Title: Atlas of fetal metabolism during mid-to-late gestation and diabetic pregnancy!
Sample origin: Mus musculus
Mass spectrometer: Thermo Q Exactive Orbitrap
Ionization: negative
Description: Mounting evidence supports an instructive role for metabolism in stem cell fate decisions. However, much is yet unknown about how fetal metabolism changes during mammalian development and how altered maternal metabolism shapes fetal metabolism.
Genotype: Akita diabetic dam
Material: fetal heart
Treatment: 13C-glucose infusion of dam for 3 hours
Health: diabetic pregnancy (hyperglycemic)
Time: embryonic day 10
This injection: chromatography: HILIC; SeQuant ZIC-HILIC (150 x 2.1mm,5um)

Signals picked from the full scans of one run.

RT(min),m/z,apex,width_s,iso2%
24.61,172.1416,1.2e4,224,-
24.66,241.9652,2.7e4,131,-
24.73,182.9390,8.6e4,18,-
24.73,396.0262,2.4e4,195,-
24.73,309.1718,1.2e4,58,-
24.73,469.0131,1.2e4,174,-
24.73,213.0154,1.2e4,117,-
24.79,424.9134,1.7e4,146,-
24.79,184.9436,1.4e4,154,-
24.85,182.8991,1.2e5,44,-
24.85,440.8728,3.2e4,160,-
24.85,484.8801,1.9e4,106,-
24.85,166.0464,1.6e4,44,-
24.85,127.0504,1.3e4,496,-
24.91,79.9558,3.0e4,36,-
24.91,312.9935,1.3e4,186,-
24.96,184.9897,2.8e4,40,-
25.03,184.9524,3.8e4,109,-
25.03,483.8834,1.3e4,139,-
25.08,182.8966,1.0e5,15,-
25.08,237.1345,1.5e4,65,-
25.15,184.9870,4.5e4,69,-
25.15,182.9769,4.1e4,155,-
25.15,166.0765,2.5e4,72,-
25.15,401.8912,1.3e4,159,-
25.21,106.0400,3.3e4,22,-
25.21,167.0531,1.8e4,65,-
25.21,109.0397,1.5e4,156,-
25.27,182.9552,1.3e5,362,-
25.27,182.8996,8.7e4,14,-
25.27,112.9600,6.7e4,287,-
25.33,182.9362,1.6e5,44,-
25.33,182.9881,1.3e5,14,-
25.33,183.0307,1.1e5,25,-
25.33,184.9327,5.2e4,44,-
25.33,166.0609,1.7e4,91,-
25.45,184.9675,8.6e4,167,-
25.51,182.8974,1.5e5,47,-
25.51,184.8949,4.6e4,65,-
25.51,165.9969,2.5e4,51,-
25.57,183.0280,1.2e5,29,-
25.63,79.9558,2.9e4,32,-
25.69,94.9919,3.9e4,33,-
25.69,166.0605,1.8e4,54,-
25.75,167.0531,2.6e4,29,-
25.75,169.0860,1.7e4,33,-
25.82,169.1225,1.2e4,83,-
25.93,182.9376,1.4e5,32,-
25.93,182.9878,1.1e5,18,-
25.93,166.0297,2.6e4,29,-
25.93,94.9698,2.3e4,86,-
26.05,184.9523,3.9e4,79,-
26.05,397.1986,1.4e4,181,-
26.11,182.9912,1.3e5,105,-
26.11,182.9342,9.0e4,11,-
26.11,182.9002,6.3e4,14,-
26.11,184.9891,4.6e4,69,-
26.17,184.9363,4.3e4,65,-
26.17,106.0400,3.8e4,29,-
26.23,169.0862,1.5e4,79,-
26.35,184.8929,3.8e4,94,-
26.35,166.0605,1.9e4,89,-
26.41,166.0465,2.0e4,108,-
26.46,182.9468,4.5e4,50,-
26.46,94.9920,3.7e4,71,-
26.53,167.0531,2.2e4,54,-
26.71,79.9559,3.2e4,89,-
26.94,182.8988,1.2e5,36,-
27.01,183.0305,1.4e5,25,-
27.01,167.0531,2.6e4,36,-
27.06,182.9563,1.4e5,168,-
27.06,184.9523,4.0e4,50,-
27.18,194.9057,1.4e4,75,-
27.36,184.9319,5.3e4,49,-
27.36,166.0297,3.1e4,67,-
27.54,94.9919,2.6e4,28,-
27.54,167.0531,2.1e4,32,-
27.82,184.9874,4.9e4,52,-
27.82,166.0765,3.3e4,77,-
